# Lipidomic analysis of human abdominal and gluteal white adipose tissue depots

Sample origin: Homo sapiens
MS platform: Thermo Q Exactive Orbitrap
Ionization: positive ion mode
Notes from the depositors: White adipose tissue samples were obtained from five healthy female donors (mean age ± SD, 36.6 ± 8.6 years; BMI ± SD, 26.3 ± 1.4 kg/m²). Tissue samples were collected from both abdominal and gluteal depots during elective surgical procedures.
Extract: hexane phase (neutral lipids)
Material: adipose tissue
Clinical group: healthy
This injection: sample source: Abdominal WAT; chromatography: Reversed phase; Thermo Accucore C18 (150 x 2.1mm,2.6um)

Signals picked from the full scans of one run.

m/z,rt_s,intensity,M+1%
358.3687,248,5.7e5,24
518.3704,248,2.7e5,-
540.4482,248,2.7e5,33
373.9006,248,9.3e4,-
476.3079,248,7.7e4,-
337.2743,248,5.2e4,-
482.8567,248,5.0e4,-
509.8760,248,4.5e4,-
430.3903,251,3.3e5,-
733.5202,251,9.7e4,-
328.0821,251,6.1e4,-
496.4221,253,3.3e5,30
371.1022,253,1.7e5,-
556.1752,253,1.2e5,-
780.6712,253,5.6e4,-
711.5066,256,1.3e5,77
371.3277,256,6.6e4,-
452.3386,256,6.6e4,-
316.2851,256,6.5e4,-
388.3947,256,5.9e4,-
535.9036,259,2.3e5,-
667.4805,259,2.3e5,75
689.9954,259,1.3e5,-
400.1824,259,1.3e5,-
452.3958,261,4.5e5,26
368.2206,261,1.1e5,-
499.0801,261,7.2e4,-
592.4203,261,6.9e4,-
754.6553,261,6.4e4,-
601.5242,261,6.0e4,-
513.0961,261,5.5e4,-
623.4543,264,3.4e5,62
645.4673,264,2.9e5,72
352.2467,264,2.0e5,-
640.5875,264,7.2e4,-
544.4238,264,6.7e4,-
459.2669,267,6.7e5,-
408.3694,267,4.8e5,22
504.3248,267,4.3e5,-
393.2904,267,1.7e5,-
391.3424,267,1.3e5,-
369.3846,267,5.9e4,-
564.3599,267,5.7e4,-
601.4409,269,3.9e5,61
282.2798,269,1.1e5,-
257.1001,269,7.7e4,-
384.2084,272,8.4e5,-
579.4281,272,4.1e5,66
363.2936,272,2.5e5,-
836.0901,272,7.5e4,-
866.7791,272,7.1e4,-
493.1236,272,6.6e4,-
668.4846,272,6.1e4,-
356.2790,272,6.0e4,-
267.2325,272,6.0e4,-
294.2070,272,5.5e4,-
364.3428,275,4.7e5,-
347.3163,275,2.7e5,-
876.6638,275,1.1e5,-
270.3162,275,9.7e4,-
680.4823,275,6.3e4,-
528.4260,275,6.2e4,-
259.1330,275,5.7e4,-
270.2797,277,1.8e5,-
431.8591,277,6.5e4,-
557.4148,280,4.6e5,64
535.4019,280,4.2e5,-
392.2656,280,2.1e5,-
578.0804,280,9.0e4,-
385.2757,280,6.3e4,-
336.1293,280,5.4e4,-
303.2900,283,3.4e5,-
513.3887,283,3.4e5,67
320.3166,283,1.6e5,-
325.2722,283,1.4e5,-
549.0640,283,8.6e4,-
563.7392,283,7.9e4,-
385.3794,283,6.7e4,-
749.0397,283,5.7e4,-
491.3756,285,3.0e5,56
519.0440,285,2.0e5,-
504.7030,285,1.5e5,-
788.6108,285,1.3e5,-
792.5652,285,1.1e5,-
519.7128,285,9.5e4,-
477.0976,285,9.2e4,-
337.2357,285,6.2e4,-
534.0539,288,1.6e5,-
305.9128,288,1.6e5,-
408.3097,288,1.5e5,-
769.5484,291,3.7e5,40
326.3060,291,2.1e5,-
385.2109,291,1.4e5,-
356.2790,291,1.1e5,-
378.3586,291,9.9e4,-
385.2354,291,9.8e4,-
920.6895,291,8.1e4,-
592.7556,291,8.1e4,-
363.8715,291,6.0e4,-
363.2528,293,1.8e5,-
408.2864,293,8.1e4,-
476.3600,293,8.0e4,-
362.2986,296,7.8e5,50
726.0240,296,6.1e5,-
519.3747,296,4.3e5,-
723.5897,296,3.5e5,-
469.3628,296,2.6e5,51
468.3584,296,2.5e5,-
748.5389,296,2.1e5,-
577.7456,296,9.8e4,-
414.8687,296,9.4e4,-
681.4960,299,1.3e6,81
288.9226,299,5.6e5,-
548.3947,299,1.8e5,97
705.0140,299,1.6e5,-
534.3873,299,1.3e5,-
832.6371,299,1.3e5,-
835.5873,299,9.1e4,115
873.7760,299,7.4e4,-
466.4115,299,7.2e4,-
458.4214,301,3.0e5,28
340.2848,301,2.7e5,-
791.5616,301,2.5e5,83
813.5748,301,1.6e5,81
563.0703,301,1.3e5,116
656.5308,301,1.2e5,-
358.8547,301,7.5e4,-
518.3703,301,6.5e4,-
308.2803,301,6.5e4,-
659.4830,304,1.6e6,79
754.6552,304,6.6e4,-
747.5356,307,5.2e5,81
770.0501,307,2.9e5,-
533.7195,307,2.0e5,-
744.5848,307,1.6e5,-
395.3892,307,1.6e5,-
388.2551,307,1.2e5,-
431.3847,307,1.0e5,-
780.6717,307,7.7e4,-
615.9583,309,1.5e6,44
317.3056,309,1.6e5,-
490.3757,309,1.5e5,-
338.3425,309,6.9e4,-
703.5093,312,1.1e6,79
725.5222,312,7.6e5,41
628.1962,312,7.0e5,55
340.3945,312,4.8e5,33
727.0268,312,1.6e5,-
700.5583,312,1.4e5,-
298.3110,312,7.9e4,-
640.5876,312,7.8e4,-
444.4422,315,5.5e5,27
565.4059,315,1.6e5,-
1124.8267,315,1.3e5,63
528.9088,315,1.2e5,-
1168.8533,315,1.1e5,63
660.9875,317,1.6e5,-
683.0009,317,1.5e5,-
550.9221,317,1.3e5,-
818.7244,317,8.6e4,-
612.5049,320,1.2e5,-
310.3110,323,3.4e5,-
544.4233,323,8.5e4,-
536.3899,323,6.8e4,-
950.7276,323,6.7e4,-
463.3195,325,5.5e5,-
483.8797,325,5.3e5,-
423.3287,325,3.7e5,-
328.3217,325,1.8e5,-
524.4536,325,1.3e5,-
568.4792,325,1.2e5,-
1081.8035,325,1.1e5,-
955.5923,328,1.8e6,-
992.7475,328,3.0e5,59
1037.7772,328,1.3e5,-
279.1804,328,6.7e4,-
505.3911,331,1.4e6,59
803.5448,331,7.1e5,55
454.2938,331,4.6e5,28
461.8663,331,2.8e5,-
480.4273,331,1.6e5,-
798.5927,331,1.4e5,-
507.3679,331,8.7e4,-
768.7072,331,8.1e4,-
655.5717,331,7.6e4,-
279.1597,333,1.7e6,16
571.9321,333,1.5e6,35
483.3781,333,1.0e6,-
422.3273,333,7.0e5,-
540.4274,333,4.3e5,-
948.7212,333,3.2e5,60
450.3590,333,2.7e5,-
840.6572,333,1.9e5,-
261.1491,333,1.7e5,-
481.2558,333,1.5e5,-
480.3696,333,1.1e5,-
346.8811,333,9.4e4,-
473.3244,333,9.1e4,-
479.3358,333,8.3e4,-
477.0979,333,8.1e4,-
